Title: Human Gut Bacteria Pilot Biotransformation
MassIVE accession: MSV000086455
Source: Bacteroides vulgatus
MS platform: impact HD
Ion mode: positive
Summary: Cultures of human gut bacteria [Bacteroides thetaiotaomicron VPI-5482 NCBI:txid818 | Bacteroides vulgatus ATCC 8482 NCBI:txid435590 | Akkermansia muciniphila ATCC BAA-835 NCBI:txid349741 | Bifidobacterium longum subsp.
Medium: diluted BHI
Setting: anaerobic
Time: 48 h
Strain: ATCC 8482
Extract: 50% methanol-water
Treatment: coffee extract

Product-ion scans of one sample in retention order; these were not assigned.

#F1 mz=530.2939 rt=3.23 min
strong (>30%): 127.0422 155.0437 229.1287
medium (5-30%): 70.0069 120.0343 183.1178 217.1086 230.1320 284.1192
weak (<5%): 128.0452 129.0589 156.0455 231.1330 245.1062 274.1369 302.1298 376.2105 530.2917

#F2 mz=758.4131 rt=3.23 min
strong (>30%): 344.1668
medium (5-30%): 171.0792 215.1104 217.1080 227.0746 245.1047 247.1053 268.1447 345.1717 346.1729 387.2288 453.2396 491.2448 588.3030 589.3033 758.4091
weak (<5%): 218.1067 340.1451

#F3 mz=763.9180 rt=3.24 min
strong (>30%): 215.1116 226.0928 316.1685 663.8575 664.3580
medium (5-30%): 86.0414 173.0942 229.1294 244.1031 261.1020 340.1493 376.1742 453.2381 556.7860 557.2880 635.3484 653.3597 655.3550

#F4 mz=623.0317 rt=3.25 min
strong (>30%): 477.9836 540.0031 623.0320
medium (5-30%): 289.9239 331.9384 351.9450 393.9597 413.9669 415.9632 455.9809 475.9867 541.0044 558.0132
weak (<5%): 353.9423 457.9760 559.0164

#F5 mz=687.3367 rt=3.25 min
strong (>30%): 229.1289
medium (5-30%): 167.0463 212.0752 217.0545 230.1317 288.0990 309.1275 343.1825 440.2430 441.2458 534.2169 647.3062
weak (<5%): 70.0061 183.1173 189.0558 332.1465 535.2192 648.3096

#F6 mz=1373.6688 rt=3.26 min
strong (>30%): 229.1293 440.2432 821.3367 934.4230 935.4247 1373.6676
medium (5-30%): 212.0741 441.2471 534.2166 553.3353 647.3018 822.3378 906.4279 916.4146 917.4112 936.4293 1086.5509 1145.5229

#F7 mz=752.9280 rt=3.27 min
strong (>30%): 215.1120 340.1490 653.3608
medium (5-30%): 216.1159 226.0915 229.1287 316.1752 453.2366 454.2433 522.2596 540.2729 620.3292 625.3730 635.3494 636.3453 638.3468 639.3537 654.3683

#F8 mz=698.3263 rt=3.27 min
strong (>30%): 217.0543 229.1295
medium (5-30%): 70.0058 120.0365 157.0581 171.0416 212.0759 230.1359 244.1037 288.1005 331.1460 365.1706 428.2069 440.2384 462.2196 554.7657 555.2689 698.3221

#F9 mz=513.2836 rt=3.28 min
strong (>30%): 171.1151 245.0901
medium (5-30%): 70.0064 72.0221 120.0354 195.0834 199.1147 217.1059 227.0764 246.0945 342.1663 358.2000 427.2610 455.2578 456.2621 472.2863 473.2902 486.2650

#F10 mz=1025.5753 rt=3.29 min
strong (>30%): 583.3226 781.4643 827.4359 828.4373 1025.5753
medium (5-30%): 245.0902 342.1658 373.1585 455.2583 584.3259 653.4010 782.4705 829.4442
weak (<5%): 355.1482 486.2614 682.3944 783.4728 810.4078

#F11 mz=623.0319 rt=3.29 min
strong (>30%): 540.0024 623.0312
medium (5-30%): 331.9389 393.9601 413.9671 415.9624 455.9789 475.9875 477.9837 541.0044 558.0149
weak (<5%): 289.9235 329.9435 351.9481 353.9425 457.9761 559.0146

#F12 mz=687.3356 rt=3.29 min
strong (>30%): 229.1288
medium (5-30%): 70.0073 183.1168 189.0587 212.0750 217.0549 230.1329 288.0999 309.1263 343.1831 440.2426 534.2191 535.2205 605.2569 647.3102 648.3004 685.3638
weak (<5%): 441.2484

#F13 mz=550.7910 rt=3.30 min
strong (>30%): 230.0879 337.2086
medium (5-30%): 70.0061 133.0182 136.0337 155.0439 183.1176 213.0588 217.1077 231.0916 235.1190 245.1054 252.1103 263.1165 337.0927 338.2141 365.2069 399.1917

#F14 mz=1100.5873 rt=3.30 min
strong (>30%): 594.3248 838.4537 1100.5841
medium (5-30%): 230.0875 245.1017 263.1206 337.2100 360.1787 365.2072 366.2099 399.1916 595.3289 596.3262 609.3398 610.3418 839.4514 871.4761 872.4786

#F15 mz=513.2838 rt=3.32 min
strong (>30%): 171.1145 245.0906 455.2600
medium (5-30%): 70.0066 110.0257 116.0235 120.0352 195.0813 199.1145 217.1072 227.0791 246.0915 342.1666 343.1687 358.1942 427.2674 456.2579 472.2867

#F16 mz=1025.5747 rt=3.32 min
strong (>30%): 583.3222 781.4665 827.4369 828.4349 1025.5730
medium (5-30%): 245.0887 342.1693 355.1511 373.1591 455.2561 584.3232 653.4034 654.4055 682.3964 782.4667 783.4711 829.4404
weak (<5%): 456.2558

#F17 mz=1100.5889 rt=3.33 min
strong (>30%): 594.3234 595.3229 838.4553 1100.5868
medium (5-30%): 217.1033 230.0869 263.1204 337.2084 360.1779 365.2055 440.2410 596.3317 609.3384 839.4534 871.4803 872.4973
weak (<5%): 245.1035 252.1073

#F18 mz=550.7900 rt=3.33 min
strong (>30%): 230.0882 337.2104 365.2038
medium (5-30%): 70.0053 136.0328 155.0446 183.1130 213.0600 217.1097 229.1284 231.0906 235.1227 245.1033 252.1124 263.1172 337.0894 338.0940 399.1881

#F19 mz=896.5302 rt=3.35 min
strong (>30%): 698.3903 699.3938
medium (5-30%): 199.1152 342.1653 455.2613 583.3185 584.3208 653.4109 700.3941 781.4683 782.4646 896.5262
weak (<5%): 227.0760 456.2612 472.2838 585.3278 654.4092 682.3876

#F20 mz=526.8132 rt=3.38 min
strong (>30%): 229.1296
medium (5-30%): 70.0061 86.0429 183.1194 230.1307 313.6781 398.7364 441.7556
weak (<5%): 110.0241 120.0356 328.1767 339.2249 399.2330 404.7223 413.2251 442.2580 523.3286 526.8168

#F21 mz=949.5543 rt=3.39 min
strong (>30%): 213.0956
medium (5-30%): 214.0980 229.1274 340.1470 453.2390 635.3568 653.3555 654.3737
weak (<5%): 116.0243 385.1614 522.2667 625.3600 636.3424 638.3456 835.4741 842.9885 933.5601 934.5473

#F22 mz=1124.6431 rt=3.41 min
strong (>30%): 583.3221 781.4637 926.5045 927.5062 1124.6449
medium (5-30%): 342.1677 344.1688 455.2589 472.2325 584.3246 653.4012 682.3888 782.4678 783.4714 928.5094
weak (<5%): 454.2238 585.3279 654.3985

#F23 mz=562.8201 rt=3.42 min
strong (>30%): 171.1147 199.0766 199.1140 227.0768 342.1677 344.1673 455.2574
medium (5-30%): 70.0064 72.0219 118.0406 229.0933 245.1020 292.1450 326.1575 427.2631 456.2617 472.2850 555.3241

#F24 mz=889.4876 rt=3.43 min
strong (>30%): 383.2176 627.3510
medium (5-30%): 217.1066 229.1283 245.1040 263.1179 286.1586 360.1790 384.2196 399.1915 530.2939 628.3546 889.4891
weak (<5%): 155.0458 235.1199 507.2569 604.3138 629.3558

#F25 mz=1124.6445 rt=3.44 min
strong (>30%): 583.3245 781.4626 926.5065 927.5079 1124.6442
medium (5-30%): 296.1769 342.1670 344.1684 455.2566 472.2356 584.3267 585.3298 653.4055 782.4666 783.4777 928.5133
weak (<5%): 472.2840 682.3931

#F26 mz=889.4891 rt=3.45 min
strong (>30%): 383.2182 627.3497
medium (5-30%): 217.1072 229.1286 245.1039 263.1182 286.1559 360.1782 384.2208 399.1910 628.3536 889.4873
weak (<5%): 155.0445 385.2229 507.2534 530.2941 629.3562 661.3381

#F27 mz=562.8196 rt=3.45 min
strong (>30%): 171.1136 227.0767 245.1037 342.1687 344.1678 455.2593 472.2850
medium (5-30%): 70.0071 72.0240 120.0337 129.0594 199.0792 199.1102 229.0921 244.1057 337.0902 345.1686 427.2612

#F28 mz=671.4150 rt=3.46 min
strong (>30%): 473.2701
medium (5-30%): 126.0113 217.1081 245.1047 279.1492 360.1785 376.2111 474.2724 475.2756
weak (<5%): 70.0059 120.0366 171.1147 195.0837 199.1143 263.1242 342.1672 377.2124 397.1966

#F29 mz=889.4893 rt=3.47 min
strong (>30%): 383.2177 627.3510
medium (5-30%): 217.1039 229.1295 235.1186 245.1050 263.1164 286.1563 384.2200 399.1943 628.3558 889.4876
weak (<5%): 155.0422 230.1327 337.2076 360.1791 530.3071 661.3379

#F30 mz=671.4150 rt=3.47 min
strong (>30%): 473.2704
medium (5-30%): 217.1059 245.1049 279.1504 376.2123 474.2736 475.2773
weak (<5%): 70.0067 120.0354 126.0127 171.1142 195.0823 199.1174 337.0874 342.1655 360.1829 377.2189 541.7732

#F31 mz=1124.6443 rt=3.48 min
strong (>30%): 583.3215 781.4642 782.4656 926.5049 927.5042 1124.6396
medium (5-30%): 344.1719 454.2229 455.2563 456.2531 472.2405 473.2380 540.3073 584.3238 585.3286 653.4074 682.3892 928.5052

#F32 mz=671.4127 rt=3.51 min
strong (>30%): 473.2704 474.2744
medium (5-30%): 136.0330 167.0823 199.1109 213.0966 217.1064 245.1036 279.1485 338.0924 342.1692 360.1773 376.2132 475.2794
weak (<5%): 120.0339 126.0118 229.1294 604.8087

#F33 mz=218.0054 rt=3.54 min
strong (>30%): 98.9250 116.9411 134.9542
medium (5-30%): 70.8969 101.8999 104.9849 110.0222 117.9462 129.0276 132.9187 150.9323 152.9689 155.9434 178.9667 179.9354 196.9820 214.9969

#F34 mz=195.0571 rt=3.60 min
strong (>30%): 138.0251
medium (5-30%): 83.0065 108.9929 110.0237 122.9983 132.9174 139.0284 150.9298 195.0567
weak (<5%): 72.8798 90.8954 96.9900 98.9253 111.0108 142.9146 168.9441 173.9509 178.9734

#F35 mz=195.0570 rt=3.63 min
strong (>30%): 138.0255 195.0565
medium (5-30%): 83.0071 110.0238 122.9977 132.9161 139.0317 148.9339 150.9307 168.9444
weak (<5%): 70.8992 90.8972 98.9246 108.9085 108.9914 111.9399 142.9133 154.0340

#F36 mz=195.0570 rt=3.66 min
strong (>30%): 138.0257
medium (5-30%): 110.0242 122.9976 132.9177 139.0275 150.9310 195.0557
weak (<5%): 83.0055 90.8948 92.9929 101.8982 108.9907 111.0068 111.0274 114.9595 154.0349 155.9371 168.9440

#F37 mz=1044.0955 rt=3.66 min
strong (>30%): 245.0892 583.3209 827.4349
medium (5-30%): 246.0934 247.0938 373.1594 455.2574 584.3293 828.4376 829.4342 865.4873
weak (<5%): 355.1550 585.3314 682.3954 866.4866 926.5009 1032.6195 1033.6238

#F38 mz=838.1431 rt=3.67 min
strong (>30%): 245.0891
medium (5-30%): 120.0355 197.0980 246.0961 296.1770 342.1700 453.2405 455.2580 472.2906 583.3228 584.3253 636.3443 638.3573 653.3648 654.3555 682.3939 827.4337 828.4310

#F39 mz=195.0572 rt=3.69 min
strong (>30%): 138.0253
medium (5-30%): 83.0054 110.0243 122.9995 132.9165 139.0273 150.9314 195.0575
weak (<5%): 70.8976 91.0027 96.9882 98.0116 108.9919 111.0078 130.9174 135.0055 142.9132 173.9511

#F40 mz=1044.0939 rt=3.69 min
strong (>30%): 245.0893 827.4360
medium (5-30%): 246.0907 342.1688 373.1598 455.2606 583.3199 584.3239 828.4377 829.4554 1032.6099 1033.6243
weak (<5%): 148.0227 344.1675 355.1439 638.3558 682.3779 935.5583

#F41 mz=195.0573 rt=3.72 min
strong (>30%): 138.0255
medium (5-30%): 83.0054 110.0245 122.9990 132.9171 139.0285 150.9316 195.0565
weak (<5%): 70.9010 72.8797 90.8955 108.9942 125.0268 133.9194 134.9576 142.9123 154.0389 168.9477

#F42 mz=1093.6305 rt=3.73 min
strong (>30%): 344.1674 926.5020
medium (5-30%): 227.0747 228.0809 229.0932 345.1689 455.2582 472.2348 583.3223 584.3216 927.5081
weak (<5%): 355.1534 638.3539 682.4048 865.4712 928.5139 1025.5690 1032.6144

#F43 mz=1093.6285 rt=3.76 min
strong (>30%): 344.1664 926.5121
medium (5-30%): 227.0753 247.1062 345.1734 346.1715 365.2137 455.2640 472.2344 583.3249 584.3276 585.3257 865.4937 927.5112 928.4987 1025.5758 1026.5765 1032.6034

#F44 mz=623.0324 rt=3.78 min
strong (>30%): 540.0030 623.0328
medium (5-30%): 331.9384 351.9476 393.9613 413.9685 415.9619 455.9802 475.9872 477.9836 541.0051 558.0137
weak (<5%): 353.9408 457.9781

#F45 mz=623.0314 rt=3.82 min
strong (>30%): 477.9839 540.0030 623.0323
medium (5-30%): 331.9380 351.9455 393.9595 413.9667 415.9631 455.9806 475.9877 541.0054 558.0143
weak (<5%): 287.9293 289.9229 353.9437 457.9749 559.0162

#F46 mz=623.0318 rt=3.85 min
strong (>30%): 540.0024 623.0322
medium (5-30%): 331.9372 351.9454 393.9605 413.9673 415.9630 455.9811 457.9785 475.9869 477.9832 541.0036 558.0148
weak (<5%): 289.9240 353.9417 478.9816

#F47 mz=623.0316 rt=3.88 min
strong (>30%): 540.0029 623.0323
medium (5-30%): 331.9398 351.9471 393.9602 413.9680 415.9634 455.9798 475.9869 477.9837 541.0064 558.0135
weak (<5%): 289.9228 291.9189 395.9555 457.9769

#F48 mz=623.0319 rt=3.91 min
strong (>30%): 477.9834 540.0024 623.0316
medium (5-30%): 289.9239 331.9371 351.9466 393.9589 413.9666 415.9644 455.9807 475.9870 541.0053 558.0140
weak (<5%): 287.9272 353.9409 559.0168

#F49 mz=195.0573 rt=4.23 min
strong (>30%): 138.0255
medium (5-30%): 83.0051 110.0234 122.9977 132.9155 150.9317 195.0578
weak (<5%): 70.0062 70.8992 72.0218 90.8972 98.9287 107.0015 108.9947 119.9185 139.0289 149.0744

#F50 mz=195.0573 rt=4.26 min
strong (>30%): 138.0249
medium (5-30%): 72.8794 83.0059 110.0243 122.9987 132.9159 139.0297 150.9302 195.0571
weak (<5%): 81.9606 81.9984 98.9271 111.0068 124.0030 134.9569 154.0354 168.9466 173.9502

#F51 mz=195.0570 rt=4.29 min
strong (>30%): 138.0250
medium (5-30%): 83.0062 90.8953 110.0249 122.9981 132.9165 139.0231 150.9305 168.9424 195.0567
weak (<5%): 68.9863 72.8792 74.8749 98.9266 105.0220 108.9921 111.0252 148.9335

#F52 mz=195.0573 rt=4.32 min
strong (>30%): 138.0249
medium (5-30%): 72.8789 83.0052 110.0243 122.9978 132.9168 139.0283 150.9310 168.9442 195.0578
weak (<5%): 98.0088 108.9951 111.0059 140.0329

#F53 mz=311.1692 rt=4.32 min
strong (>30%): 209.0883
medium (5-30%): 110.9963 125.0154 153.0178 191.0763 210.0920 237.0869
weak (<5%): 104.9826 135.0033 149.0197 149.0576 154.0187 163.0019 163.0768 181.0166 181.0918 193.0519 238.0944

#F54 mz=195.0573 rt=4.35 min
strong (>30%): 138.0247 195.0564
medium (5-30%): 110.0241 123.0005 132.9175 139.0274 150.9310
weak (<5%): 72.8797 83.0053 90.8962 98.9255 107.0072 108.0085 108.9893 111.9398 135.0012 148.9378

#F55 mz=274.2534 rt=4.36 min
strong (>30%): 274.2539
medium (5-30%): 88.0225 106.0373 230.2206 256.2413
weak (<5%): 98.9267 110.0205 134.9534 150.9333 150.9605 228.2068 257.2437

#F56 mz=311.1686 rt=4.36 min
strong (>30%): 209.0881
medium (5-30%): 107.0005 110.9965 153.0159 181.0215 191.0753 195.0760 210.0915 237.0872 268.0749
weak (<5%): 81.0138 93.0177 95.0337 104.9869 127.0319 149.0597 181.0937 263.1401

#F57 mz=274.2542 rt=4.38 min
strong (>30%): 274.2536
medium (5-30%): 88.0231 98.9251 106.0370 230.2305 256.2392
weak (<5%): 102.0428 107.9190 116.9399 134.9569 150.9311 156.9822

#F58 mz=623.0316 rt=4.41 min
strong (>30%): 540.0026 558.0143 623.0328
medium (5-30%): 331.9381 351.9449 393.9612 413.9688 415.9639 455.9799 475.9868 477.9840 541.0068
weak (<5%): 289.9274 333.9345 353.9423 457.9767

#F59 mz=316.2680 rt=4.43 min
strong (>30%): 149.0220 268.0752
medium (5-30%): 69.0128 81.0156 95.0345 98.9237 101.8997 104.9845 109.0527 123.0737 133.0591 135.0740 163.1136 212.0833 256.2418 263.2135 269.0786 286.0858

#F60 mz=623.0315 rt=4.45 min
strong (>30%): 540.0023 623.0318
medium (5-30%): 331.9382 351.9464 393.9595 413.9670 415.9628 455.9804 475.9887 477.9848 541.0063 558.0134
weak (<5%): 289.9240 353.9406 457.9781 478.9842 559.0175
